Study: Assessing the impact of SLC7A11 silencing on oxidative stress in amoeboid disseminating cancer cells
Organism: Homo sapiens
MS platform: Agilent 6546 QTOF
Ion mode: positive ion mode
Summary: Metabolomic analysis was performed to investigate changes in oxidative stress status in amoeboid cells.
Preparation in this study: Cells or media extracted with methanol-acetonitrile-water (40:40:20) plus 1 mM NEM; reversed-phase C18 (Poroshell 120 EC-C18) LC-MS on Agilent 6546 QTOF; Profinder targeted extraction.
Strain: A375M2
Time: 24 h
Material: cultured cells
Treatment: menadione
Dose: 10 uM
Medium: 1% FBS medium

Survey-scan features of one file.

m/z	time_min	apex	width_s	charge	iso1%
678.946	7.19	6.2e3	11	-	-
354.148	7.19	5.8e3	6	-	-
313.221	7.20	3.3e4	7	1	18
634.983	7.20	2.0e4	9	1	17
439.111	7.20	2.0e4	7	1	23
703.124	7.20	1.8e4	5	1	28
249.082	7.20	1.6e4	12	-	-
200.119	7.20	1.6e4	20	-	-
527.162	7.20	1.3e4	6	1	24
414.995	7.20	1.2e4	13	-	-
110.974	7.20	1.1e4	21	-	-
656.966	7.20	1.0e4	12	-	-
496.969	7.20	9.9e3	15	-	-
771.266	7.20	9.7e3	5	-	-
725.100	7.20	9.7e3	6	-	-
423.133	7.20	9.3e3	5	1	32
549.144	7.20	9.1e3	5	-	-
483.136	7.20	7.9e3	6	-	-
465.039	7.20	7.3e3	9	-	-
672.930	7.20	7.0e3	11	-	-
511.197	7.20	7.0e3	5	-	-
533.173	7.20	6.4e3	7	-	-
741.072	7.20	6.4e3	6	-	-
917.032	7.20	6.3e3	6	-	-
316.112	7.22	3.1e4	6	-	-
139.085	7.22	3.0e4	12	1	10
239.032	7.22	2.5e4	18	-	-
338.093	7.22	1.9e4	7	1	19
256.164	7.22	1.7e4	10	-	-
443.043	7.22	1.5e4	7	1	29
185.091	7.22	1.0e4	14	-	-
137.070	7.22	7.9e3	14	-	-
114.090	7.22	6.6e3	11	-	-
799.258	7.22	6.4e3	8	-	-
401.006	7.22	6.1e3	6	-	-
555.157	7.24	2.4e4	11	1	24
305.132	7.24	2.2e4	11	-	-
311.151	7.24	2.0e4	11	-	-
153.065	7.24	1.8e4	11	-	-
317.119	7.24	1.3e4	13	-	-
304.148	7.24	1.2e4	30	-	-
799.265	7.24	7.0e3	6	-	-
753.096	7.24	6.9e3	13	-	-
287.122	7.24	6.2e3	5	-	-
269.055	7.25	2.5e4	22	1	16
731.120	7.25	1.9e4	10	1	28
182.043	7.25	1.9e4	17	-	-
127.062	7.25	1.9e4	11	-	-
202.071	7.25	1.9e4	6	-	-
281.072	7.25	1.3e4	7	-	-
213.085	7.25	1.3e4	8	-	-
453.279	7.25	1.2e4	5	-	-
125.070	7.25	1.0e4	9	-	-
124.086	7.25	9.0e3	13	-	-
401.211	7.25	8.9e3	11	-	-
511.131	7.25	8.9e3	10	-	-
101.070	7.25	8.8e3	21	-	-
123.078	7.25	7.8e3	13	-	-
109.075	7.25	7.0e3	18	-	-
143.088	7.25	6.5e3	17	-	-
769.065	7.25	6.4e3	10	-	-
142.085	7.27	2.1e4	14	-	-
759.114	7.27	2.1e4	5	-	-
231.132	7.27	1.8e4	10	-	-
169.132	7.27	1.5e4	14	-	-
493.030	7.27	1.3e4	17	-	-
567.183	7.27	1.3e4	6	-	-
201.077	7.27	1.1e4	9	-	-
186.184	7.27	1.1e4	6	-	-
136.038	7.27	9.9e3	17	-	-
228.115	7.27	9.4e3	9	-	-
259.127	7.27	8.9e3	13	-	-
589.168	7.27	7.2e3	5	-	-
144.064	7.27	6.2e3	24	-	-
168.064	7.27	5.8e3	15	-	-
237.119	7.27	5.5e3	9	-	-
277.137	7.29	3.5e4	10	-	-
213.122	7.29	2.8e4	13	-	-
153.101	7.29	1.9e4	15	-	-
567.176	7.29	1.3e4	7	1	59
275.111	7.29	9.7e3	8	-	-
190.070	7.29	9.2e3	10	-	-
279.068	7.29	8.6e3	12	-	-
262.163	7.29	8.0e3	12	-	-
122.059	7.29	6.7e3	15	-	-
354.124	7.29	6.3e3	7	-	-
186.075	7.30	1.6e4	12	-	-
278.145	7.30	1.3e4	11	-	-
539.182	7.30	7.3e3	10	-	-
184.114	7.32	1.0e4	12	-	-
454.238	7.32	9.6e3	6	-	-
285.080	7.34	3.0e4	11	1	15
217.117	7.34	1.9e4	14	-	-
566.842	7.34	1.0e4	51	-	-
285.037	7.34	8.1e3	19	-	-
146.080	7.34	7.7e3	14	-	-
410.273	7.35	1.1e4	6	-	-
159.064	7.35	9.5e3	17	-	-
507.202	7.35	5.6e3	11	-	-
165.030	7.37	2.7e4	10	-	-
